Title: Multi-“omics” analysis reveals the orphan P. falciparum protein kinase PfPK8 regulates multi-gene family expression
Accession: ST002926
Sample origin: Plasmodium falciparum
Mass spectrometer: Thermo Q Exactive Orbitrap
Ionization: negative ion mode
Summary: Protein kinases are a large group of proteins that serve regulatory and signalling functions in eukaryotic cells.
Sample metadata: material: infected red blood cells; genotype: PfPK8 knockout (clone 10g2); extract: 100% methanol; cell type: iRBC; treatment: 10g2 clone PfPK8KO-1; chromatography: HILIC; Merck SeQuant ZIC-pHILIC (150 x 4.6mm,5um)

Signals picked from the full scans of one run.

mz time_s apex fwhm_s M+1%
347.102 767 9.5e4 27 -
939.644 767 8.4e4 14 -
475.306 767 7.6e4 12 -
404.015 767 7.1e4 16 -
279.129 767 6.8e4 12 -
278.116 767 5.5e4 16 -
216.043 768 3.8e5 11 -
327.068 768 6.2e4 11 -
241.218 768 8.4e4 78 -
187.109 768 7.8e4 16 -
162.054 768 5.8e4 10 -
130.051 768 5.5e4 47 -
332.110 769 1.9e5 10 -
386.238 769 1.7e5 77 -
158.046 769 1.4e5 16 -
188.057 769 8.4e4 36 -
218.040 770 1.5e5 10 -
112.970 770 1.0e5 11 -
503.301 770 1.0e5 19 -
255.997 770 8.1e4 10 -
295.984 770 7.8e4 11 -
297.981 770 5.6e4 9 -
720.062 770 5.1e4 11 -
326.065 771 5.0e5 11 -
112.978 771 4.2e5 15 -
290.088 771 3.3e5 17 14
112.973 771 1.7e5 31 -
98.974 771 1.2e5 7 -
224.056 771 7.4e4 14 -
473.200 771 6.7e4 30 -
311.958 771 5.3e4 10 -
372.224 772 2.7e5 22 13
373.208 772 1.5e5 15 23
408.203 772 7.8e4 11 -
142.051 772 6.2e4 42 -
234.015 772 6.1e4 5 -
376.187 772 5.4e4 8 -
202.083 773 1.5e5 21 -
254.000 773 1.4e5 11 9
507.081 773 7.6e4 14 -
434.095 773 7.0e4 10 -
238.025 774 4.7e5 9 11
199.805 774 2.2e5 4 -
159.066 774 1.3e5 43 -
233.031 774 9.7e4 11 -
263.071 774 9.0e4 13 -
449.114 774 7.0e4 14 -
197.808 775 5.0e5 3 -
195.811 775 4.0e5 3 -
303.084 775 6.7e4 14 -
441.081 775 6.2e4 9 -
260.007 776 6.2e4 7 -
383.123 777 3.6e5 9 25
218.023 777 1.5e5 13 -
131.046 777 1.5e5 18 -
399.096 777 1.4e5 9 23
116.929 777 6.4e4 51 -
127.897 777 6.2e4 50 -
112.979 778 3.2e5 7 -
431.154 778 1.6e5 15 17
412.147 778 7.5e4 15 -
405.104 778 7.3e4 8 -
180.053 778 6.4e4 4 -
487.249 778 5.8e4 4 -
214.145 778 5.4e4 37 -
391.155 779 1.8e5 10 15
325.184 779 5.0e4 65 -
191.067 780 1.8e5 19 -
474.257 780 9.0e4 13 -
143.035 780 5.8e4 47 -
258.015 780 5.4e4 9 -
187.061 780 5.1e4 25 -
99.045 780 5.1e4 40 -
242.041 781 1.0e5 11 -
472.087 781 7.7e4 11 -
355.199 781 5.7e4 12 -
679.503 782 6.6e4 42 -
131.035 783 7.1e4 68 -
438.248 783 6.4e4 20 33
340.059 784 5.2e4 15 -
268.105 785 3.4e5 15 10
112.994 785 3.0e5 18 -
228.124 785 1.1e5 44 -
197.055 785 7.8e4 12 -
311.100 785 7.5e4 14 -
362.121 785 5.0e4 13 -
906.603 785 5.0e4 12 -
312.082 787 8.0e4 14 -
251.065 787 5.6e4 27 -
248.023 787 5.4e4 18 -
211.001 788 2.0e5 13 -
664.117 788 2.0e5 13 23
210.088 788 6.7e4 12 -
250.081 790 1.1e5 12 -
160.950 790 7.4e4 39 -
524.059 790 6.6e4 13 -
475.150 790 6.2e4 17 -
540.053 791 8.3e4 34 13
364.119 791 6.2e4 14 -
487.254 792 2.1e5 13 -
